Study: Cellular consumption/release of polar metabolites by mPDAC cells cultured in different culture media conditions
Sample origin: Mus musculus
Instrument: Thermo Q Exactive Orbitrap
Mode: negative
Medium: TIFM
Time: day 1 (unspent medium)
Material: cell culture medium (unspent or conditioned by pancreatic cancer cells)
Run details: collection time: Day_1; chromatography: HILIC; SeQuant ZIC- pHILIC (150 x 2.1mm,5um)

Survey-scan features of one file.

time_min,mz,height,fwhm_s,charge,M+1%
10.09,153.029,2.2e4,9,-,-
10.09,91.023,1.9e4,11,-,-
10.11,194.078,2.2e5,13,-,-
10.11,274.010,1.5e5,26,-,-
10.11,132.925,6.3e4,18,-,-
10.11,137.025,2.8e4,18,-,-
10.11,136.864,2.1e4,12,-,-
10.13,369.048,5.9e4,9,-,-
10.13,129.057,3.6e4,60,-,-
10.13,418.004,2.8e4,13,-,-
10.13,421.008,2.6e4,11,-,-
10.13,248.074,2.4e4,11,-,-
10.13,341.033,2.0e4,6,-,-
10.15,305.014,8.1e4,15,-,-
10.15,197.086,5.5e4,12,-,-
10.15,177.071,5.2e4,12,-,-
10.15,362.025,3.2e4,9,-,-
10.15,74.994,3.1e4,20,-,-
10.15,144.031,2.8e4,13,-,-
10.15,199.956,2.5e4,11,-,-
10.15,75.070,2.3e4,5,-,-
10.15,133.993,2.2e4,13,-,-
10.17,378.957,1.3e5,11,1,23
10.17,286.914,1.2e5,12,-,-
10.17,94.978,1.1e5,6,-,-
10.17,116.929,1.1e5,18,-,-
10.17,313.934,9.5e4,10,-,-
10.17,302.975,8.2e4,13,-,-
10.17,254.884,7.7e4,11,-,-
10.17,310.905,7.3e4,10,-,-
10.17,115.041,7.2e4,25,-,-
10.17,236.955,5.1e4,11,-,-
10.17,276.934,5.0e4,17,-,-
10.17,225.101,5.0e4,12,-,-
10.17,260.982,4.0e4,12,-,-
10.17,277.966,2.9e4,9,-,-
10.17,447.026,2.0e4,6,-,-
10.17,116.961,2.0e4,12,-,-
10.19,154.949,2.6e5,12,-,-
10.19,298.974,2.5e5,15,1,18
10.19,174.956,2.0e5,13,-,-
10.19,270.105,1.3e5,17,-,-
10.19,319.030,1.0e5,12,-,-
10.19,301.978,9.5e4,13,-,-
10.19,209.936,7.8e4,13,1,21
10.19,233.926,6.4e4,11,-,-
10.19,252.886,6.2e4,13,-,-
10.19,136.044,4.9e4,6,-,-
10.19,124.041,4.7e4,20,-,-
10.19,453.931,4.6e4,7,-,-
10.19,125.901,4.2e4,41,-,-
10.19,155.948,3.7e4,11,-,-
10.19,292.894,3.2e4,7,-,-
10.19,116.072,3.1e4,30,-,-
10.19,237.952,3.0e4,13,-,-
10.19,75.070,2.9e4,5,-,-
10.19,411.093,2.7e4,9,-,-
10.19,283.109,2.7e4,7,-,-
10.19,269.966,2.4e4,6,-,-
10.19,122.026,2.3e4,20,-,-
10.19,287.914,2.3e4,8,-,-
10.19,292.061,2.0e4,8,-,-
10.19,188.941,1.9e4,8,-,-
10.21,272.885,6.0e4,17,-,-
10.21,138.060,5.1e4,8,-,-
10.21,195.907,4.6e4,14,-,-
10.21,217.085,4.6e4,11,-,-
10.21,106.041,3.8e4,9,-,-
10.21,336.901,3.5e4,19,-,-
10.21,258.984,3.3e4,13,-,-
10.21,78.919,3.0e4,11,-,-
10.21,229.974,2.8e4,8,-,-
10.21,144.040,2.6e4,19,-,-
10.23,288.911,5.8e4,11,-,-
10.23,293.178,5.5e4,29,-,-
10.23,113.056,4.5e4,48,-,-
10.23,254.044,3.6e4,6,-,-
10.23,324.046,3.4e4,11,-,-
10.25,194.908,2.5e5,17,-,-
10.25,282.012,1.2e5,8,-,-
10.25,283.010,1.2e5,7,-,-
10.25,358.991,1.1e5,7,-,-
10.25,355.981,7.9e4,7,-,-
10.25,280.000,7.2e4,6,-,-
10.25,249.999,6.1e4,9,-,-
10.25,225.112,5.3e4,9,-,-
10.25,280.009,4.5e4,5,-,-
10.25,293.131,4.4e4,7,-,-
10.25,234.923,3.7e4,11,-,-
10.25,182.014,2.9e4,6,-,-
10.27,106.043,1.2e5,8,-,-
10.27,279.002,8.3e4,7,-,-
10.27,247.992,7.4e4,9,-,-
10.27,265.085,7.3e4,12,-,-
10.27,185.024,4.7e4,7,-,-
10.27,284.140,4.5e4,11,-,-
10.27,172.021,3.4e4,7,-,-
10.27,290.121,3.3e4,7,-,-
10.27,164.985,3.2e4,22,-,-
10.27,140.920,3.1e4,13,-,-
10.27,185.966,2.3e4,12,-,-
10.27,130.958,2.0e4,11,-,-
10.29,150.024,2.1e5,6,-,-
10.29,170.998,1.7e5,40,-,-
10.29,316.113,1.7e5,9,-,-
10.29,123.903,1.2e5,50,-,-
10.29,203.035,7.6e4,6,-,-
10.29,188.094,6.5e4,9,-,-
10.29,169.100,5.9e4,19,-,-
10.29,200.025,4.7e4,5,-,-
10.29,170.014,4.7e4,7,-,-
10.29,80.917,4.0e4,15,-,-
10.29,157.052,3.4e4,48,-,-
10.31,219.067,1.7e5,11,-,-
10.31,239.142,1.2e5,30,-,-
10.31,208.085,1.1e5,15,-,-
10.31,291.051,1.0e5,6,-,-
10.31,219.040,9.1e4,7,-,-
10.31,397.992,8.1e4,9,-,-
10.31,354.083,7.6e4,7,-,-
10.31,290.140,6.3e4,11,-,-
10.31,662.406,4.9e4,33,-,-
10.31,250.079,4.9e4,7,-,-
10.31,78.036,4.5e4,12,-,-
10.31,175.063,4.5e4,7,-,-
10.33,326.112,1.6e5,8,-,-
10.33,284.953,8.3e4,8,-,-
10.33,403.008,6.9e4,13,-,-
10.33,115.004,6.6e4,12,-,-
10.33,271.062,6.4e4,11,-,-
10.33,334.990,5.5e4,7,-,-
10.33,362.931,5.4e4,5,-,-
10.33,216.030,5.3e4,5,-,-
10.33,381.103,4.8e4,7,-,-
10.33,252.864,3.3e4,9,-,-
10.33,187.063,3.1e4,24,-,-
10.33,227.080,2.6e4,11,-,-
10.33,94.328,2.4e4,6,-,-
10.33,191.058,2.4e4,8,-,-
10.35,331.129,9.6e4,8,-,-
10.35,326.030,6.8e4,12,-,-
10.35,77.015,6.3e4,15,-,-
10.35,138.051,4.6e4,6,-,-
10.35,276.080,4.3e4,7,-,-
10.35,293.045,4.2e4,8,-,-
10.35,422.081,4.1e4,7,-,-
10.35,205.874,3.5e4,9,-,-
10.35,188.433,3.5e4,8,-,-
10.35,75.022,3.3e4,11,-,-
10.35,130.846,2.9e4,27,-,-
10.37,147.044,2.3e5,14,-,-
10.37,317.098,1.5e5,13,-,-
10.37,159.467,1.1e5,7,-,-
10.37,226.096,8.6e4,9,-,-
10.37,141.277,8.0e4,11,-,-
10.37,340.995,6.3e4,7,-,-
10.37,159.409,5.9e4,6,-,-
10.37,135.032,4.9e4,20,-,-
10.37,350.364,4.9e4,28,-,-
10.37,465.161,4.9e4,12,-,-
10.37,92.471,4.8e4,18,-,-
10.37,256.744,4.4e4,22,-,-
10.37,156.032,4.4e4,16,-,-
10.37,149.316,4.3e4,11,-,-
10.37,136.086,4.0e4,15,-,-
10.37,107.594,3.9e4,18,-,-
10.37,411.499,3.8e4,16,-,-
10.37,89.206,3.4e4,31,-,-
10.37,301.056,3.2e4,12,-,-
10.39,152.061,1.4e5,14,-,-
10.39,152.013,7.0e4,13,-,-
10.39,152.068,5.8e4,11,-,-
10.39,586.761,4.6e4,26,-,-
10.39,469.737,4.3e4,22,-,-
10.39,136.735,3.8e4,8,-,-
10.39,128.692,3.8e4,18,-,-
10.39,360.118,3.7e4,16,-,-
10.39,436.951,3.6e4,32,-,-
10.39,146.693,3.5e4,9,-,-
10.39,158.588,3.5e4,32,-,-
10.39,105.937,3.5e4,24,-,-
10.39,138.047,3.4e4,8,-,-
10.39,125.903,3.3e4,13,-,-
10.39,74.228,3.2e4,9,-,-
10.39,94.773,3.2e4,27,-,-
10.39,85.215,3.1e4,21,-,-
10.39,227.529,3.0e4,9,-,-
10.39,87.592,2.8e4,14,-,-
10.39,105.985,2.8e4,14,-,-
10.39,80.141,2.7e4,27,-,-
10.39,75.477,2.6e4,11,-,-
10.39,74.242,2.4e4,18,-,-
10.40,293.101,2.5e5,11,-,-
10.40,320.101,2.0e5,11,-,-
10.40,329.115,1.7e5,9,-,-
10.40,865.186,6.5e4,18,-,-
10.40,662.394,6.4e4,20,-,-
10.40,175.039,5.4e4,13,-,-
10.40,342.083,5.3e4,12,-,-
10.40,168.045,4.5e4,9,-,-
